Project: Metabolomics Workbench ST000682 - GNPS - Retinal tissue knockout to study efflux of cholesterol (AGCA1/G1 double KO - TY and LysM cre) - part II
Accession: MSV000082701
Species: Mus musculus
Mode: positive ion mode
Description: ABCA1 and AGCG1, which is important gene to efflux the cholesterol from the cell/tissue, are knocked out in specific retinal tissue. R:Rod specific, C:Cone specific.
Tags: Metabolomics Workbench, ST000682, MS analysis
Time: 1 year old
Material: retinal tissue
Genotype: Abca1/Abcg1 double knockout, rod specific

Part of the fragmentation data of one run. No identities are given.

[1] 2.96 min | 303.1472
59.0617|137
131.0905|35
133.0976|50
135.1173|44
142.0891|36
147.1193|92
149.0599|46
149.1302|56
151.1094|84
163.1557|39
175.1469|559
193.1583|259
211.1682|249
220.9640|38
228.1952|999
229.1681|81
303.1469|565

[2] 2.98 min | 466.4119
133.0860|185
149.0216|240
177.1098|77
178.1193|74
192.1337|73
195.1225|459
206.1526|107
236.1615|401
239.1471|335
250.1765|999
266.1721|426
294.3111|97
362.3047|322
391.2806|197
391.3409|530
406.2845|211
408.2468|108
408.3069|867
408.3497|101
408.3723|190
449.3816|482
466.4120|707

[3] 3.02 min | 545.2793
149.0229|999
167.0330|107
183.0408|101
229.0012|148
279.1572|59
301.1427|114
337.2178|32
366.2660|60
379.1061|48
391.2865|205
435.1661|418
545.2797|164

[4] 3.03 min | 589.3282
59.0634|523
435.1701|135
553.2581|999
569.2296|259
569.4145|38
589.3276|649

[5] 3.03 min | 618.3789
88.1130|137
419.1810|43
435.1721|109
545.2856|52
553.2563|999
569.2357|239
569.4042|65
589.3249|971
618.3763|127

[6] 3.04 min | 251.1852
59.0516|750
121.0310|195
149.0207|999
149.0668|54
233.1119|135

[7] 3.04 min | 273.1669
59.0652|383
119.0869|296
121.0316|186
123.0813|113
123.1184|113
133.0990|78
149.0218|900
149.0564|41
150.0653|83
157.8908|128
163.1543|173
191.1715|421
251.0648|54
251.1845|724
273.1642|999

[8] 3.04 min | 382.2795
59.0537|129
102.1266|147
115.0783|125
133.1080|50
135.1209|151
149.0262|158
149.0547|53
163.1525|130
177.1607|233
191.1825|40
205.1238|84
251.0469|69
251.1040|46
251.1348|69
251.1815|178
273.1677|999
273.2014|72
273.2439|96
273.2622|248
365.3519|56

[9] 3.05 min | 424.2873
89.0574|37
175.1321|51
239.1482|124
256.2676|47
272.3009|64
273.1366|37
273.1615|107
273.2551|43
275.2566|999
377.3383|104
382.2453|145
382.2749|39
382.3064|172
395.2533|59
395.2729|71
395.2923|170
395.3531|59
412.2863|56
412.3185|370
412.4637|70

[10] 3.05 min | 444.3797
59.0626|999
133.0845|75
239.1488|309
256.2496|69
273.1637|192
275.2577|873
341.2343|124
377.3458|102
382.2907|131
382.3138|136
383.2791|122
389.3265|57
395.2901|153
395.3252|71
407.3570|73
412.3203|331
424.2629|118
424.2984|64
424.3285|64
424.3499|59
424.3625|79
444.3786|342

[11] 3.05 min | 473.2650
59.0617|999
88.1121|96
239.1506|165
273.1679|220
273.2562|92
275.2582|716
327.2139|95
328.2245|154
341.2373|143
346.2332|113
382.3023|142
395.2813|77
395.3543|85
412.3099|298
424.2886|165
424.3608|112
424.3824|132
444.2750|146
444.3469|80
444.3774|527
444.4043|98
473.2596|801

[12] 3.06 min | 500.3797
175.1333|101
203.1230|59
233.1719|62
273.1703|71
275.2550|452
377.3445|69
382.3003|88
395.2863|66
395.3106|115
395.3487|86
412.3188|164
412.4436|93
424.2810|85
424.3525|57
444.2811|102
444.3787|448
473.2659|999
473.3463|64
473.3665|137
483.3386|69
483.3577|113
500.3790|399

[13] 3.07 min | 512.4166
133.0853|120
177.1109|60
184.0710|191
273.1610|64
275.2656|113
327.1990|197
343.2039|67
367.2861|110
424.3634|99
444.3790|100
473.2639|386
473.3014|71
483.3495|159
492.3272|70
493.3961|76
493.4216|167
500.3834|377
500.4117|94
500.4516|69
510.3562|999
510.4316|329
512.4117|543

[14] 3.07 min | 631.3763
59.0625|280
133.0848|44
184.0699|63
275.2566|52
327.2005|153
412.3081|54
473.2564|98
483.3733|72
493.4222|121
495.4339|59
500.3719|167
500.3996|52
500.4232|56
510.3513|457
510.3878|48
510.4359|175
512.2455|51
512.3448|304
512.4163|466
512.4588|55
573.3342|57
631.3732|999

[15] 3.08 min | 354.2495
59.0516|35
253.2515|300
271.2649|86
283.2616|36
327.2888|999
328.0854|75
337.2191|56
341.0912|110
345.1388|42
345.3032|301

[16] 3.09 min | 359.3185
197.0805|32
235.2443|37
253.2517|226
271.2506|35
283.2788|56
299.2535|42
327.2886|999
328.0883|48
337.2228|150
341.0975|71
345.1502|51
345.2157|40
345.3010|306
354.2108|40
354.2390|42
354.2727|83
354.3123|37
354.3499|47

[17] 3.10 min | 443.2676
309.2159|33
327.2196|150
327.2909|46
341.2371|74
345.2314|50
367.2821|999
383.2478|64
402.3578|120
417.2720|83
417.3275|45
443.2659|229

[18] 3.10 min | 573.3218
119.0869|77
133.1015|49
161.1316|131
327.2224|357
327.2888|48
341.2339|83
345.2379|136
345.3016|54
350.2374|39
359.2588|53
367.2818|999
383.2607|70
402.3603|142
417.2718|73
417.3260|46
443.2717|402
443.3250|87
478.2571|56
478.3239|43
478.3587|52
478.4049|43
573.3141|228

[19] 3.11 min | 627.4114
59.0618|160
161.1324|119
219.1773|95
327.2209|291
341.2357|149
345.2335|96
367.2802|999
383.2452|89
402.3563|171
417.2829|67
426.3226|96
443.2652|437
443.3107|54
478.3034|64
478.3387|59
478.3811|119
573.2384|61
573.2904|54
573.3157|90
573.3415|73
573.3819|81
573.4343|209

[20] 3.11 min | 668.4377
161.1320|77
219.1769|207
327.2209|273
327.3033|65
341.2359|132
345.2336|69
346.2317|57
359.2538|105
367.2812|986
383.2520|95
383.2749|67
402.3705|76
417.2730|88
443.2620|404
443.3249|226
478.3675|114
573.3282|197
573.4078|114
573.4602|69
627.3244|81
627.4364|999
627.5239|89

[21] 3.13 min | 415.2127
119.0844|52
329.2419|120
341.2343|249
351.3074|999
359.2464|102
383.2524|541
383.3275|192
415.2110|31

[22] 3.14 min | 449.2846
59.0628|330
104.9923|31
329.2412|81
341.2319|290
351.3059|999
359.2413|82
367.2822|193
383.2561|475
383.3274|207
389.2580|73
398.3297|45
415.2012|46
415.2718|66
449.2883|70

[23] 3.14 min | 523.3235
315.2197|42
329.2443|137
333.3029|32
341.2354|206
351.3075|999
359.2468|118
361.2660|45
367.2824|346
383.2563|548
383.3252|215
389.2624|118
407.2648|41
415.2116|59
415.2714|113
415.3242|32
449.1392|37
449.2944|100
449.3376|419
523.3228|939

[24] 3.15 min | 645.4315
219.1730|999
301.1404|291
580.3700|72
582.2505|46
597.3964|772
621.3216|36
638.3075|71
638.4279|370
645.4271|36

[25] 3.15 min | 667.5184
219.1740|144
301.1405|121
309.2071|34
323.2246|27
327.2177|124
341.2352|90
345.2287|45
359.2437|27
367.2831|16
383.2465|37
580.3715|17
597.3290|9
597.3984|187
607.4919|110
638.3058|9
638.4205|93
645.3419|10
645.3983|9
645.4228|9
645.4528|22
645.4877|12
667.5151|999

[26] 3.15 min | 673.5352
219.1751|36
301.1378|47
327.2193|190
329.2417|922
341.2337|138
345.2299|74
359.2452|42
367.2800|162
383.2484|48
389.2616|47
597.4031|122
607.4949|87
638.4293|56
667.5167|999
673.5316|573

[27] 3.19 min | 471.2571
301.1402|122
327.2885|89
369.2872|362
413.2663|999
471.2550|902

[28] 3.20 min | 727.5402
327.2200|79
341.2357|47
345.2260|31
383.2475|67
443.2659|225
602.3555|327
607.4938|95
618.3299|633
667.5161|999
727.5377|121

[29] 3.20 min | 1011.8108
327.2218|80
341.2368|31
345.2310|35
383.2465|42
443.2681|110
602.3552|91
607.5022|40
618.3309|168
667.5176|999
727.5389|112
1011.8094|595

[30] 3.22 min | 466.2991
179.0174|65
253.2527|132
323.2295|35
324.2320|61
341.2354|187
342.2410|522
359.2475|65
360.2503|155
365.2510|72
383.2575|49
384.2543|107
401.2498|34
402.2521|28
406.2306|217
424.2452|79
425.3086|28
431.2631|503
449.2752|914
449.3842|44
466.3040|999

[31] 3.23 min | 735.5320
184.0738|25
253.2526|9
341.2355|23
342.2411|66
359.2503|9
360.2506|20
375.2405|7
383.2681|6
384.2561|14
391.3253|11
406.2369|28
424.2380|7
425.3163|9
429.2441|9
431.2679|57
449.2738|106
466.3059|188
675.5201|11
735.5405|999

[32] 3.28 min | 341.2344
59.0633|253
152.0616|114
153.0709|28
165.0693|63
167.0802|20
182.0715|19
209.0791|34
228.0926|43
229.0508|23
233.0358|26
247.0508|125
256.9993|19
265.0633|44
291.1896|25
291.2650|21
309.2794|64
323.2285|99
323.2908|52
323.3353|66
324.2218|18
327.2903|35
341.2366|999

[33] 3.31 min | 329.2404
59.0625|20
98.9849|17
123.0823|6
135.1143|6
174.9919|48
176.9924|26
183.0721|11
187.1095|6
197.0903|6
213.1021|6
228.1126|8
229.1014|12
251.0039|11
252.9986|37
255.1232|11
269.1934|10
297.2924|7
311.1706|7
311.2911|9
312.2945|17
312.3192|7
329.2433|999

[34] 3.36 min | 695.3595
59.0630|330
301.1416|164
413.2663|642
580.5404|102
581.2708|94
637.3239|999
654.3502|84
691.4199|188
693.1614|36

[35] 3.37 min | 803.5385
413.2656|384
637.3319|76
695.3758|999
803.5392|124

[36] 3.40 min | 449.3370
59.0630|999
149.0227|321
279.1576|32
385.3302|358
391.2831|152
403.3395|91
449.3346|312

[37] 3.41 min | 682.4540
59.0625|117
119.0844|57
133.0647|36
171.0259|40
219.1741|999
279.1532|37
301.1423|39
385.3368|187
391.2818|135
403.3363|38
403.3539|57
413.2764|36
449.3355|357
478.3870|273
514.4027|40
641.3428|31
641.4284|331
641.5390|71
682.4476|302

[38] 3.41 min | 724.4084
88.1128|429
219.1744|999
301.1373|82
385.3286|324
391.2809|102
403.3343|100
411.1888|62
449.3359|661
478.3880|628
497.3821|75
497.4298|62
514.4085|106
514.4309|63
531.2592|69
637.3511|91
641.3039|85
641.4329|583
641.4734|103
665.3376|65
682.3734|209
682.4451|284
682.4695|257

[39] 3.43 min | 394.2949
129.0525|42
147.0656|313
149.0208|149
150.0247|111
151.0293|105
195.1223|105
241.1710|49
241.1851|128
259.1942|393
279.0935|93
282.1513|49
313.1444|40
352.2393|95
352.3244|39
366.1448|79
366.2641|247
371.3192|999
377.3189|51
388.2538|130
388.3108|41
388.3368|69
394.2952|438

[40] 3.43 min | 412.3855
59.0521|80
59.0647|155
147.0662|95
149.0233|251
150.0240|108
151.0297|136
152.0320|109
195.1187|89
241.1813|298
259.1910|474
352.2037|60
352.2392|139
366.2500|66
366.2675|244
371.2322|92
371.3130|999
377.3270|71
388.2525|73
388.3047|94
388.3422|134
394.3042|654
395.2549|90

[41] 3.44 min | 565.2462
195.1207|202
251.0518|191
259.1945|331
279.1083|227
363.1632|275
366.2518|390
371.3126|999
388.3302|200
388.3464|223
394.3127|468
395.2621|236
395.3447|225
412.2289|230
412.2948|230
419.2316|387
419.3427|290
475.3015|292
492.3141|263
492.3527|199
509.1838|217
509.1992|268
565.2506|839

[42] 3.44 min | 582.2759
215.1406|57
223.0478|108
279.1152|91
297.1306|37
307.1063|71
363.1657|45
371.3141|206
394.3031|72
394.3496|35
395.2654|53
412.2847|39
419.2488|60
419.3503|73
453.1283|125
475.2826|40
475.3121|51
492.3380|90
492.4127|70
509.1850|255
565.2523|999
565.3448|49
565.4427|51

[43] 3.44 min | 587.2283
215.1450|61
223.0497|117
279.1139|121
363.1749|36
371.3137|143
377.3369|50
394.2883|35
397.0497|48
419.2159|43
453.1225|89
475.2959|92
492.3465|45
492.3941|69
509.1860|383
565.2469|999
565.3802|45
565.4266|46
570.3813|86
582.2645|112
582.2983|36
582.4120|46
587.2245|173

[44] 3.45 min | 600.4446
177.0936|102
223.0515|110
279.1157|103
327.1810|56
371.3060|54
371.3350|44
412.3029|79
415.2323|75
425.3347|38
453.1108|107
475.2911|44
492.3748|193
509.1838|286
565.2487|999
565.3168|46
565.3627|79
570.3720|87
582.2734|146
582.4978|38
587.2317|356
587.4098|153
600.4425|211

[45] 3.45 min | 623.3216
59.0627|117
177.0900|119
223.0492|52
279.1132|79
371.3160|62
415.2572|66
419.2286|87
419.3201|42
425.3324|75
453.1228|79
453.3607|44
509.1882|257
565.2441|999
565.3953|49
565.4578|43
570.3829|49
582.2714|112
582.3809|50
583.4263|63
587.2375|302
600.4493|465
600.4999|86

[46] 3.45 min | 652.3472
88.1136|179
177.0895|93
223.0497|68
259.1901|70
371.3158|159
415.2515|84
425.3348|71
475.2852|75
509.1713|200
565.2481|999
565.4372|103
582.2643|231
582.4789|78
587.2275|365
587.2640|79
587.4697|63
600.4295|141
600.4571|433
623.2419|76
623.3005|981
623.5123|97
652.3477|351

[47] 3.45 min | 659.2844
177.0915|105
371.3149|176
453.3551|146
509.1779|238
509.2080|114
553.2452|107
565.2478|999
570.4127|109
582.2680|236
587.2304|404
587.4274|166
600.4553|761
600.4908|119
623.2729|195
623.3011|885
623.3948|237
623.4201|167
652.2728|117
652.2986|250
652.3474|699
652.4451|131
659.2886|752

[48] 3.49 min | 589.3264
59.0629|207
165.0900|16
191.1068|37
207.1045|9
209.1172|6
211.0965|8
235.0971|17
253.1064|25
271.1171|59
403.3081|12
425.3223|93
505.3886|11
522.4158|15
523.3995|139
540.2899|7
540.3292|9
540.4274|182
540.5155|7
554.3782|7
587.4359|7
589.3246|999

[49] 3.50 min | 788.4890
523.3981|47
540.4265|65
589.3245|999
788.4958|238

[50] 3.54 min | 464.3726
74.0978|471
149.0228|36
165.0905|234
167.0557|78
171.1377|84
223.0641|90
223.2046|87
225.0418|61
342.9941|48
359.0281|442
373.2693|38
373.3177|57
390.2120|39
390.2518|96
390.3003|54
390.3340|51
429.0896|747
429.3717|114
447.1000|276
447.2875|70
447.3511|46
464.3753|999

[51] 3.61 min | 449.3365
59.0630|803
149.0234|999
167.0336|59
279.1602|56
391.2853|224
449.3361|446

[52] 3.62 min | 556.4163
177.0905|62
269.1015|32
371.2299|54
391.2829|125
449.3355|626
478.3040|32
478.3873|999
521.3773|42

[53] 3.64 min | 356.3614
59.0626|407
149.0223|999
205.0859|48
209.0813|32
242.2631|68
279.1569|56
279.1766|54
289.2169|52
320.2897|89
320.3069|78
324.2214|116
324.3233|147
339.3332|78
356.3624|54

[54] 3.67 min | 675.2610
301.1453|32
329.0969|34
381.2967|42
407.1337|42
413.2659|907
423.3393|76
541.1568|94
580.2672|57
597.2128|269
636.3215|236
653.2769|999
653.3627|32
675.2662|491

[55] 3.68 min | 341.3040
59.0633|136
152.0609|80
152.0748|125
153.0769|83
174.9860|156
197.1378|95
233.0261|51
233.0401|77
239.0892|104
239.1379|331
239.1516|235
250.9929|414
309.2777|178
310.3127|59
326.9494|122
327.0043|183
327.0764|999
327.1945|61
327.2501|122
327.2958|259
327.3298|152
341.3065|422

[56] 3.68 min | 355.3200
152.0664|114
155.0453|115
163.0759|220
215.0391|78
228.0991|80
233.0384|91
239.1384|335
247.0630|104
251.0513|84
309.2916|210
309.3139|93
310.3176|117
327.0056|180
327.0788|999
327.1899|168
327.2528|108
327.2857|192
341.0946|634
341.1729|245
341.2252|122
341.3014|540
355.3154|137

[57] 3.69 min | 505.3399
59.0614|769
133.0642|254
133.0893|263
163.0713|159
239.1492|220
301.1497|186
310.3164|157
324.2930|160
327.0867|331
327.1704|193
338.2283|246
341.1009|724
341.3010|230
341.3187|198
342.0989|520
355.2210|420
355.2777|235
355.3083|252
355.3575|269
359.2039|562
359.3697|999
505.3434|930

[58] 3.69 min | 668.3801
133.0645|67
165.0910|82
191.1064|194
207.0982|43
211.0966|48
253.1058|112
271.1167|109
327.0851|41
341.0930|53
341.3076|38
353.1806|63
355.2936|41
359.3744|38
389.2748|87
505.3202|49
505.3533|59
505.3994|46
523.4018|252
540.4228|306
595.2854|39
595.3075|38
651.3510|999

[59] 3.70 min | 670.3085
191.1054|31
271.1165|44
353.1899|45
523.4014|81
540.4270|114
541.1486|75
595.2952|57
597.2192|203
651.3541|598
653.2812|999
653.3683|39
668.3803|96
670.3080|221

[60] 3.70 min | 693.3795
59.0634|60
301.1401|362
413.2661|999
414.2723|30
415.2753|42
523.3937|31
541.1510|45
541.1740|49
595.2939|46
597.2175|239
651.3552|285
653.2797|878
668.3752|43
670.3052|140
691.2388|73
691.4149|269
693.3784|422

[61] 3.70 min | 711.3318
59.0628|104
301.1424|260
302.1408|40
413.2640|999
414.2701|107
415.2704|94
540.4297|37
541.1661|56
595.2913|60
597.2173|221
651.3528|220
653.2841|848
670.3080|118
691.2327|44
691.3292|47
691.3721|44
691.4045|165
691.4391|41
693.2412|35
693.3780|697
693.4728|49
711.3345|444

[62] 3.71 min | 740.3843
88.1129|120
301.1438|338
413.2666|905
414.2718|119
415.2614|59
415.2851|78
523.4036|67
541.1616|64
597.1987|112
597.2339|203
651.3627|340
653.2839|999
668.3751|119
670.2885|78
670.3390|81
691.2578|58
691.3762|112
691.4158|262
691.5031|58
693.3823|871
711.3323|822
740.3793|316

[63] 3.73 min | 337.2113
59.0630|999
273.1684|175
337.2121|119
